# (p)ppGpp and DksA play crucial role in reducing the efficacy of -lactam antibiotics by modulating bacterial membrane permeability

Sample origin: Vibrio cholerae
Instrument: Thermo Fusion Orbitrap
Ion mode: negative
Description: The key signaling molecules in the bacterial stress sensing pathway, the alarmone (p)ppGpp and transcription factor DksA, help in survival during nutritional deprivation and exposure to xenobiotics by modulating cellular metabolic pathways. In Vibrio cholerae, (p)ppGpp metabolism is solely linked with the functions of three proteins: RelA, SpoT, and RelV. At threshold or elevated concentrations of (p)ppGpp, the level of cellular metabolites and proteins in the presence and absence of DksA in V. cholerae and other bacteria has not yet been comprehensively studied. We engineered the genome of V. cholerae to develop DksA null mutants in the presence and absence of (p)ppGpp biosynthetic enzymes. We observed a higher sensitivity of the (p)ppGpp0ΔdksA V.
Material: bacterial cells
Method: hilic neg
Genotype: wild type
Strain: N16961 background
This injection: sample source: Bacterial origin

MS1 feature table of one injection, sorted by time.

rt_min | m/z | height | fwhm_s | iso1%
5.96 | 189.0880 | 1.1e4 | 11 | -
5.96 | 160.0250 | 7.6e3 | 11 | -
5.96 | 227.9607 | 7.3e3 | 11 | -
5.96 | 113.0606 | 6.3e3 | 18 | -
5.96 | 99.0450 | 5.8e3 | 7 | -
5.96 | 189.0404 | 5.2e3 | 9 | -
5.99 | 316.1516 | 4.5e4 | 7 | -
5.99 | 596.0207 | 4.4e4 | 12 | 18
5.99 | 318.0235 | 4.4e4 | 11 | -
5.99 | 181.9859 | 4.3e4 | 9 | -
5.99 | 72.9929 | 4.0e4 | 14 | -
5.99 | 352.9970 | 3.8e4 | 9 | -
5.99 | 146.0623 | 3.5e4 | 16 | -
5.99 | 716.0521 | 3.2e4 | 7 | -
5.99 | 171.0299 | 2.6e4 | 14 | -
5.99 | 146.0224 | 2.6e4 | 12 | -
5.99 | 156.0665 | 2.4e4 | 14 | -
5.99 | 541.0248 | 2.4e4 | 10 | -
5.99 | 306.0767 | 2.3e4 | 12 | -
5.99 | 123.9019 | 1.7e4 | 19 | -
5.99 | 755.2513 | 1.7e4 | 7 | -
5.99 | 382.5505 | 1.7e4 | 14 | -
5.99 | 200.0565 | 1.6e4 | 9 | -
5.99 | 288.1203 | 1.6e4 | 9 | -
5.99 | 557.0807 | 1.6e4 | 7 | -
5.99 | 274.0571 | 1.4e4 | 7 | -
5.99 | 337.0632 | 1.4e4 | 14 | -
5.99 | 539.0095 | 1.3e4 | 7 | -
5.99 | 234.0620 | 1.2e4 | 14 | -
5.99 | 163.0248 | 1.1e4 | 18 | -
5.99 | 146.1198 | 1.1e4 | 11 | -
5.99 | 318.1309 | 1.0e4 | 11 | -
5.99 | 125.9001 | 9.3e3 | 18 | -
5.99 | 578.9812 | 9.1e3 | 9 | -
5.99 | 298.0336 | 8.8e3 | 10 | -
5.99 | 195.0510 | 8.8e3 | 7 | -
5.99 | 230.0671 | 8.7e3 | 12 | -
5.99 | 374.1571 | 8.5e3 | 9 | -
5.99 | 243.0624 | 8.1e3 | 12 | -
5.99 | 158.9388 | 7.4e3 | 11 | -
5.99 | 175.0612 | 7.0e3 | 48 | -
5.99 | 157.0142 | 5.4e3 | 19 | -
5.99 | 138.0561 | 4.9e3 | 9 | -
6.02 | 354.0000 | 4.7e4 | 16 | -
6.02 | 173.0567 | 4.1e4 | 14 | -
6.02 | 380.0949 | 3.2e4 | 12 | -
6.02 | 360.1414 | 3.2e4 | 10 | -
6.02 | 508.0379 | 2.4e4 | 9 | -
6.02 | 337.5365 | 2.2e4 | 9 | -
6.02 | 132.9946 | 2.2e4 | 18 | -
6.02 | 444.0236 | 2.0e4 | 12 | -
6.02 | 127.0399 | 1.8e4 | 18 | -
6.02 | 304.0676 | 1.8e4 | 9 | -
6.02 | 480.0777 | 1.8e4 | 9 | -
6.02 | 319.9253 | 1.6e4 | 9 | -
6.02 | 132.6070 | 1.6e4 | 11 | -
6.02 | 416.0602 | 1.6e4 | 5 | -
6.02 | 481.9794 | 1.5e4 | 5 | -
6.02 | 133.4231 | 1.4e4 | 12 | -
6.02 | 393.9714 | 1.4e4 | 9 | -
6.02 | 340.0416 | 1.2e4 | 10 | -
6.02 | 515.0910 | 1.1e4 | 9 | -
6.02 | 132.9988 | 1.1e4 | 21 | -
6.02 | 693.1194 | 9.7e3 | 16 | -
6.02 | 248.0778 | 8.7e3 | 12 | -
6.02 | 175.0247 | 6.8e3 | 11 | -
6.05 | 191.0673 | 4.5e4 | 11 | -
6.05 | 646.2584 | 2.1e4 | 7 | -
6.08 | 344.0404 | 3.2e4 | 9 | -
6.08 | 211.0014 | 2.8e4 | 19 | -
6.08 | 249.0254 | 2.7e4 | 11 | -
6.08 | 574.0596 | 2.3e4 | 11 | -
6.08 | 260.0889 | 2.2e4 | 9 | -
6.08 | 142.0508 | 2.2e4 | 16 | -
6.08 | 603.0041 | 2.2e4 | 9 | -
6.08 | 716.0741 | 2.2e4 | 10 | -
6.08 | 470.0819 | 1.5e4 | 11 | -
6.08 | 277.0567 | 1.5e4 | 7 | -
6.08 | 187.0248 | 1.4e4 | 18 | -
6.08 | 453.2106 | 1.4e4 | 11 | -
6.08 | 276.0727 | 1.2e4 | 9 | -
6.08 | 213.0042 | 9.9e3 | 26 | -
6.08 | 218.0307 | 8.9e3 | 7 | -
6.08 | 173.0455 | 7.9e3 | 14 | -
6.08 | 125.0243 | 7.9e3 | 14 | -
6.08 | 139.0399 | 6.4e3 | 11 | -
6.11 | 620.0541 | 5.4e4 | 7 | -
6.11 | 205.0354 | 5.3e4 | 18 | -
6.11 | 168.0278 | 5.1e4 | 16 | -
6.11 | 376.0653 | 4.0e4 | 7 | -
6.11 | 266.0049 | 3.5e4 | 9 | -
6.11 | 146.0281 | 2.9e4 | 14 | -
6.11 | 414.0210 | 2.8e4 | 7 | -
6.11 | 455.0976 | 2.8e4 | 18 | -
6.11 | 85.0293 | 2.4e4 | 32 | -
6.11 | 588.0754 | 2.1e4 | 14 | -
6.11 | 459.6840 | 2.0e4 | 7 | -
6.11 | 313.0445 | 1.9e4 | 14 | -
6.11 | 467.0912 | 1.7e4 | 7 | -
6.11 | 298.0699 | 1.6e4 | 10 | -
6.11 | 274.1047 | 1.6e4 | 14 | -
6.11 | 319.9347 | 1.6e4 | 7 | -
6.11 | 226.9963 | 1.6e4 | 12 | -
6.11 | 145.9419 | 1.5e4 | 14 | -
6.11 | 215.1038 | 1.5e4 | 9 | -
6.11 | 118.9985 | 1.3e4 | 14 | -
6.11 | 179.0197 | 1.2e4 | 9 | -
6.11 | 360.0705 | 1.1e4 | 12 | -
6.11 | 146.0904 | 1.0e4 | 12 | -
6.11 | 245.0335 | 9.6e3 | 35 | -
6.11 | 304.1152 | 9.3e3 | 16 | -
6.11 | 306.9608 | 8.7e3 | 32 | -
6.11 | 262.0570 | 8.2e3 | 11 | -
6.11 | 151.0611 | 5.4e3 | 18 | -
6.14 | 88.9879 | 3.9e4 | 25 | -
6.14 | 257.0070 | 3.8e4 | 16 | -
6.14 | 243.0988 | 2.2e4 | 12 | -
6.14 | 379.9557 | 2.0e4 | 9 | -
6.14 | 271.0938 | 1.5e4 | 9 | -
6.14 | 133.0331 | 1.5e4 | 16 | -
6.14 | 619.8276 | 1.2e4 | 9 | -
6.14 | 166.9751 | 1.1e4 | 30 | -
6.14 | 190.9871 | 1.0e4 | 19 | -
6.14 | 99.0279 | 8.6e3 | 18 | -
6.14 | 326.9797 | 8.5e3 | 12 | -
6.14 | 216.0514 | 7.6e3 | 9 | -
6.17 | 291.0359 | 4.9e4 | 7 | -
6.17 | 321.0101 | 4.0e4 | 7 | -
6.17 | 356.9903 | 2.9e4 | 9 | -
6.17 | 347.0532 | 2.8e4 | 19 | -
6.17 | 511.1071 | 2.4e4 | 9 | -
6.17 | 481.9887 | 2.4e4 | 14 | -
6.17 | 268.9162 | 2.1e4 | 9 | -
6.17 | 270.9318 | 1.9e4 | 9 | -
6.17 | 615.1435 | 1.9e4 | 7 | -
6.17 | 765.1002 | 1.9e4 | 7 | -
6.17 | 513.1228 | 1.8e4 | 7 | -
6.17 | 266.9584 | 1.5e4 | 12 | -
6.17 | 221.0304 | 1.4e4 | 11 | -
6.17 | 389.1316 | 1.4e4 | 9 | -
6.17 | 405.0917 | 1.2e4 | 9 | -
6.17 | 579.9658 | 1.2e4 | 18 | -
6.17 | 470.0473 | 1.1e4 | 7 | -
6.17 | 196.9762 | 1.0e4 | 21 | -
6.17 | 403.0761 | 9.4e3 | 7 | -
6.17 | 190.9946 | 7.5e3 | 11 | -
6.17 | 171.0774 | 7.3e3 | 18 | -
6.17 | 216.0280 | 7.2e3 | 11 | -
6.20 | 399.0100 | 5.5e4 | 9 | -
6.20 | 324.9732 | 4.2e4 | 5 | -
6.20 | 402.9951 | 4.1e4 | 19 | -
6.20 | 421.0057 | 3.6e4 | 19 | -
6.20 | 291.0836 | 3.5e4 | 9 | -
6.20 | 606.0861 | 3.5e4 | 9 | -
6.20 | 482.1023 | 3.5e4 | 9 | -
6.20 | 638.0309 | 2.3e4 | 9 | -
6.20 | 442.0527 | 2.2e4 | 9 | -
6.20 | 375.1160 | 2.1e4 | 9 | -
6.20 | 583.0584 | 2.1e4 | 9 | -
6.20 | 363.0338 | 2.0e4 | 16 | -
6.20 | 489.0418 | 2.0e4 | 11 | -
6.20 | 588.6560 | 1.8e4 | 9 | -
6.20 | 576.0753 | 1.5e4 | 9 | -
6.20 | 360.9846 | 1.4e4 | 18 | -
6.20 | 261.0019 | 1.4e4 | 5 | -
6.20 | 502.0384 | 1.4e4 | 7 | -
6.20 | 319.0137 | 1.4e4 | 7 | -
6.20 | 325.0329 | 1.4e4 | 18 | -
6.20 | 472.0628 | 1.2e4 | 7 | -
6.20 | 479.0114 | 1.2e4 | 7 | -
6.20 | 136.9644 | 1.2e4 | 30 | -
6.20 | 553.0480 | 1.1e4 | 14 | -
6.20 | 428.0587 | 1.1e4 | 14 | -
6.20 | 191.0520 | 8.8e3 | 21 | -
6.20 | 459.0313 | 8.6e3 | 7 | -
6.20 | 542.0096 | 8.4e3 | 16 | -
6.20 | 430.0172 | 6.2e3 | 7 | -
6.23 | 201.0881 | 4.6e4 | 11 | -
6.23 | 462.0670 | 3.4e4 | 11 | -
6.23 | 301.0525 | 2.0e4 | 14 | -
6.23 | 347.0399 | 1.9e4 | 18 | -
6.23 | 419.9886 | 1.9e4 | 9 | -
6.23 | 320.1102 | 1.7e4 | 14 | -
6.23 | 310.9941 | 1.6e4 | 7 | -
6.23 | 329.0306 | 1.5e4 | 9 | -
6.23 | 468.9921 | 1.4e4 | 7 | -
6.23 | 384.9946 | 1.3e4 | 11 | -
6.23 | 458.9618 | 9.1e3 | 7 | -
6.23 | 153.9909 | 7.4e3 | 21 | -
6.23 | 417.1282 | 6.9e3 | 7 | -
6.25 | 231.0987 | 4.3e4 | 14 | -
6.25 | 213.0881 | 2.3e4 | 11 | -
6.25 | 306.0499 | 2.2e4 | 16 | -
6.25 | 358.0547 | 2.2e4 | 11 | -
6.25 | 306.9395 | 1.9e4 | 14 | -
6.25 | 273.1207 | 1.8e4 | 12 | -
6.25 | 283.0703 | 1.7e4 | 9 | -
6.25 | 334.9525 | 1.4e4 | 9 | -
6.25 | 398.0261 | 1.4e4 | 23 | -
6.25 | 164.0386 | 1.3e4 | 9 | -
6.25 | 364.9447 | 1.3e4 | 14 | -
6.25 | 402.0113 | 1.3e4 | 21 | -
6.25 | 371.0920 | 1.0e4 | 9 | -
6.25 | 404.9163 | 9.6e3 | 18 | -
6.25 | 566.9697 | 7.7e3 | 9 | -
6.25 | 500.1516 | 5.8e3 | 9 | -
6.28 | 332.9552 | 3.5e4 | 11 | -
6.28 | 557.0082 | 2.1e4 | 11 | -
6.28 | 385.0656 | 1.9e4 | 14 | -
6.28 | 127.0512 | 1.7e4 | 9 | -
6.28 | 341.0255 | 1.5e4 | 14 | -
6.28 | 343.0913 | 1.5e4 | 7 | -
6.28 | 401.0160 | 1.4e4 | 23 | -
6.28 | 582.0750 | 1.3e4 | 9 | -
6.28 | 361.0669 | 1.2e4 | 9 | -
6.28 | 468.8880 | 1.2e4 | 9 | -
6.28 | 342.9840 | 1.2e4 | 12 | -
6.28 | 304.9237 | 5.3e3 | 11 | -
6.31 | 289.0333 | 4.1e4 | 18 | -
6.31 | 601.1391 | 3.1e4 | 9 | -
6.31 | 145.0981 | 2.6e4 | 11 | -
6.31 | 530.8883 | 2.5e4 | 9 | -
6.31 | 415.0050 | 2.2e4 | 12 | -
6.31 | 241.0120 | 2.2e4 | 12 | -
6.31 | 243.0390 | 1.9e4 | 7 | -
6.31 | 378.9815 | 1.5e4 | 11 | -
6.31 | 554.3070 | 1.4e4 | 11 | 57
6.31 | 654.9855 | 1.4e4 | 7 | -
6.31 | 199.0012 | 1.3e4 | 16 | -
6.31 | 400.0068 | 1.3e4 | 14 | -
6.31 | 475.1307 | 1.2e4 | 12 | -
6.31 | 666.8213 | 1.1e4 | 11 | -
6.31 | 497.9839 | 1.1e4 | 12 | -
6.31 | 555.9546 | 1.0e4 | 7 | -
6.31 | 514.9142 | 9.9e3 | 12 | -
6.31 | 288.9969 | 9.7e3 | 11 | -
6.31 | 457.9777 | 9.7e3 | 11 | -
6.31 | 622.0809 | 9.2e3 | 9 | -
6.31 | 474.9218 | 9.2e3 | 28 | -
6.31 | 310.9576 | 8.5e3 | 11 | -
6.31 | 393.0442 | 8.2e3 | 11 | -
6.31 | 404.1048 | 7.4e3 | 7 | -
6.31 | 380.0156 | 6.2e3 | 9 | -
6.31 | 228.0280 | 6.0e3 | 16 | -
6.31 | 402.9006 | 5.7e3 | 11 | -
6.31 | 136.0403 | 5.3e3 | 12 | -
6.34 | 537.0631 | 5.3e4 | 9 | -
6.34 | 420.0217 | 5.2e4 | 11 | -
6.34 | 454.9765 | 4.6e4 | 7 | -
6.34 | 285.0859 | 4.2e4 | 7 | -
6.34 | 113.0355 | 4.1e4 | 9 | -
6.34 | 590.9096 | 3.8e4 | 9 | -
6.34 | 266.9678 | 3.4e4 | 19 | -
6.34 | 179.0560 | 3.4e4 | 11 | -
6.34 | 387.1147 | 2.9e4 | 11 | -
6.34 | 221.0667 | 2.6e4 | 11 | -
6.34 | 628.8655 | 2.5e4 | 9 | -
6.34 | 460.0279 | 2.4e4 | 9 | -
6.34 | 114.0195 | 2.3e4 | 12 | -
6.34 | 229.0231 | 2.0e4 | 11 | -
6.34 | 726.8423 | 1.8e4 | 9 | -
6.34 | 575.0192 | 1.8e4 | 9 | -
6.34 | 266.0705 | 1.7e4 | 9 | -
6.34 | 305.5708 | 1.6e4 | 7 | -
6.34 | 323.0418 | 1.6e4 | 7 | -
6.34 | 688.8864 | 1.5e4 | 7 | -
6.34 | 96.9600 | 1.5e4 | 9 | -
6.34 | 236.9572 | 1.5e4 | 11 | -
6.34 | 672.9960 | 1.5e4 | 7 | -
6.34 | 554.1231 | 1.3e4 | 7 | -
6.34 | 91.0300 | 1.2e4 | 69 | -
6.34 | 764.7984 | 1.2e4 | 12 | -
6.34 | 476.9585 | 1.1e4 | 9 | -
6.34 | 143.0349 | 1.0e4 | 11 | -
6.34 | 366.9604 | 9.4e3 | 7 | -
6.34 | 862.7752 | 9.4e3 | 7 | -
6.34 | 116.9828 | 9.4e3 | 18 | -
6.34 | 387.0103 | 8.7e3 | 9 | -
6.34 | 649.1009 | 8.6e3 | 9 | -
6.34 | 96.0089 | 8.5e3 | 57 | -
6.34 | 358.9479 | 8.4e3 | 9 | -
6.34 | 281.0880 | 8.3e3 | 7 | -
6.34 | 442.0172 | 8.2e3 | 16 | -
6.34 | 595.9611 | 7.9e3 | 9 | -
6.34 | 173.0931 | 7.9e3 | 7 | -
6.34 | 368.9996 | 7.5e3 | 18 | -
6.34 | 500.6577 | 7.0e3 | 32 | -
6.34 | 710.8684 | 6.4e3 | 7 | -
6.34 | 191.1077 | 6.4e3 | 62 | -
6.34 | 748.8244 | 5.7e3 | 12 | -
6.34 | 118.0409 | 5.3e3 | 51 | -
6.37 | 526.8334 | 3.9e4 | 9 | -
6.37 | 174.9469 | 2.5e4 | 18 | -
6.37 | 98.9737 | 2.5e4 | 14 | -
6.37 | 252.9522 | 2.4e4 | 9 | -
6.37 | 412.8828 | 2.3e4 | 35 | -
6.37 | 198.0174 | 2.3e4 | 18 | -
6.37 | 180.0877 | 1.5e4 | 14 | -
6.37 | 390.9008 | 1.5e4 | 27 | -
6.37 | 196.9508 | 1.2e4 | 9 | -
6.37 | 230.9912 | 9.4e3 | 7 | -
6.37 | 158.9253 | 9.3e3 | 7 | -
6.37 | 95.0249 | 9.0e3 | 16 | -
6.37 | 824.8200 | 7.5e3 | 7 | -
6.37 | 214.0123 | 7.4e3 | 11 | -
6.37 | 572.8988 | 5.9e3 | 12 | -
6.40 | 312.0257 | 4.5e4 | 9 | -
6.40 | 178.9726 | 4.4e4 | 32 | -
6.40 | 700.7224 | 4.1e4 | 9 | -
6.40 | 131.0825 | 4.0e4 | 9 | -
6.40 | 662.7664 | 3.3e4 | 11 | -
6.40 | 180.9310 | 2.1e4 | 25 | -
6.40 | 272.0655 | 2.0e4 | 9 | -
6.40 | 548.8156 | 1.9e4 | 11 | -
6.40 | 349.9816 | 1.7e4 | 7 | -
6.40 | 684.7486 | 1.6e4 | 14 | -
6.40 | 798.6994 | 1.6e4 | 7 | -
6.40 | 234.9006 | 1.3e4 | 18 | -
6.40 | 836.6553 | 1.3e4 | 9 | -
6.40 | 468.8102 | 1.3e4 | 18 | -
6.40 | 447.9586 | 1.1e4 | 7 | -
6.40 | 198.9179 | 1.0e4 | 20 | -
6.40 | 430.8545 | 1.0e4 | 39 | -
6.40 | 646.7926 | 1.0e4 | 7 | -
6.40 | 820.6813 | 9.6e3 | 7 | -
6.40 | 252.0393 | 9.3e3 | 14 | -
6.40 | 246.9502 | 8.7e3 | 14 | -
6.40 | 760.7432 | 8.5e3 | 7 | -
6.40 | 702.7207 | 7.1e3 | 12 | -
6.40 | 740.6773 | 6.6e3 | 9 | -
6.43 | 602.7454 | 3.9e4 | 14 | -
6.43 | 214.8919 | 3.9e4 | 20 | -
6.43 | 314.9057 | 3.8e4 | 23 | -
6.43 | 352.8615 | 3.0e4 | 21 | -
6.43 | 289.1155 | 2.7e4 | 11 | -
6.43 | 450.8384 | 2.7e4 | 16 | -
6.43 | 216.9285 | 2.6e4 | 20 | -
6.43 | 738.6785 | 2.4e4 | 11 | -
6.43 | 586.7715 | 2.3e4 | 14 | -
6.43 | 439.0963 | 1.7e4 | 9 | -
6.43 | 722.7044 | 1.6e4 | 9 | -
6.43 | 332.8778 | 1.6e4 | 25 | -
6.43 | 558.1822 | 1.5e4 | 9 | -
6.43 | 196.9447 | 1.1e4 | 25 | -
6.43 | 498.1610 | 9.5e3 | 11 | -
6.43 | 642.6994 | 9.2e3 | 11 | -
6.43 | 874.6108 | 8.7e3 | 7 | -
6.43 | 858.6374 | 7.3e3 | 7 | -
6.43 | 164.9569 | 6.3e3 | 25 | -
6.43 | 334.8509 | 5.1e3 | 9 | -
6.46 | 504.7683 | 4.9e4 | 14 | -
6.46 | 389.1680 | 4.6e4 | 11 | 23
6.46 | 425.0809 | 4.0e4 | 11 | -
6.46 | 640.7014 | 2.8e4 | 12 | -
6.46 | 488.7944 | 2.5e4 | 16 | -
6.46 | 624.7272 | 1.8e4 | 14 | -
6.46 | 776.6343 | 1.5e4 | 12 | -
6.46 | 350.8248 | 1.5e4 | 16 | -
6.46 | 312.8690 | 1.4e4 | 16 | -
6.46 | 760.6600 | 1.2e4 | 11 | -
6.46 | 131.0712 | 1.1e4 | 127 | -
6.46 | 288.8246 | 9.6e3 | 16 | -
6.46 | 506.7662 | 8.8e3 | 12 | -
6.46 | 180.8398 | 8.5e3 | 14 | -
6.46 | 604.7434 | 8.3e3 | 18 | -
6.46 | 714.6341 | 7.8e3 | 12 | -
6.46 | 678.6571 | 6.9e3 | 11 | -
6.46 | 213.1861 | 6.4e3 | 60 | -
6.46 | 296.8950 | 5.7e3 | 12 | -
6.46 | 778.6322 | 5.3e3 | 7 | -
6.46 | 270.8767 | 5.0e3 | 34 | -
6.49 | 165.0193 | 4.2e4 | 83 | -
6.49 | 172.8990 | 3.0e4 | 28 | -
6.49 | 318.1308 | 2.7e4 | 12 | -
6.49 | 426.7940 | 2.2e4 | 20 | -
6.49 | 444.7654 | 2.1e4 | 16 | -
6.49 | 268.8794 | 1.5e4 | 25 | -
6.49 | 542.7241 | 1.4e4 | 14 | -
6.49 | 406.7913 | 1.2e4 | 20 | -
6.49 | 428.7915 | 9.8e3 | 28 | -
6.49 | 698.6597 | 8.6e3 | 12 | -
6.49 | 616.6567 | 8.6e3 | 12 | -
6.49 | 564.7245 | 7.2e3 | 21 | -
6.49 | 390.8174 | 7.0e3 | 18 | -
6.49 | 662.6833 | 7.0e3 | 12 | -
6.49 | 177.0920 | 5.8e3 | 57 | -
6.49 | 752.5894 | 5.5e3 | 7 | -
6.52 | 442.7680 | 3.2e4 | 23 | -
6.52 | 578.7010 | 2.0e4 | 14 | -
6.52 | 562.7271 | 1.5e4 | 14 | -
6.52 | 364.7938 | 1.4e4 | 32 | -
6.52 | 480.7239 | 1.3e4 | 18 | -
6.52 | 580.6986 | 1.0e4 | 16 | -
6.52 | 540.7453 | 9.5e3 | 30 | -
6.52 | 482.7215 | 9.4e3 | 21 | -
6.52 | 316.8640 | 9.2e3 | 37 | -
6.52 | 156.9252 | 8.4e3 | 27 | -
6.52 | 600.6828 | 7.5e3 | 16 | -
6.52 | 618.6546 | 6.7e3 | 11 | -
6.52 | 234.1582 | 6.5e3 | 62 | -
